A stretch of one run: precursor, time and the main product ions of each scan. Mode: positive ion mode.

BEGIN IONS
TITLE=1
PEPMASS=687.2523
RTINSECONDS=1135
302.022 749
306.991 982
566.316 999
614.238 847
636.158 986
639.366 645
643.109 735
643.343 835
671.874 782
675.335 951
END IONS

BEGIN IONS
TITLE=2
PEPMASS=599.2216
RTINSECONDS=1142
469.086 351
472.303 424
488.210 365
498.869 641
506.022 404
510.305 360
554.647 543
575.176 999
581.037 635
588.523 325
END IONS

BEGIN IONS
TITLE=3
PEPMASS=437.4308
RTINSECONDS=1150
145.116 515
208.178 515
277.116 541
314.084 397
317.115 428
339.224 748
354.178 999
376.962 511
377.678 499
419.221 567
END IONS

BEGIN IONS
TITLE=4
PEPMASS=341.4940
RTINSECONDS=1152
109.053 326
125.164 973
142.085 141
173.178 999
191.053 209
247.877 443
285.052 223
END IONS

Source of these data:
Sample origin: Fungi
MS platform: amaZon X
Preparation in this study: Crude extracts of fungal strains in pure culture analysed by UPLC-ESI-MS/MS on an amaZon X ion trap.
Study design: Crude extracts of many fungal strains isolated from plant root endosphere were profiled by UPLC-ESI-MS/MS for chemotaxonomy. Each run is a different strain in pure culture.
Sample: setting: root endosphere isolate; material: crude extract of pure fungal culture; method: UPLC-ESI-MS/MS, amaZon X
Data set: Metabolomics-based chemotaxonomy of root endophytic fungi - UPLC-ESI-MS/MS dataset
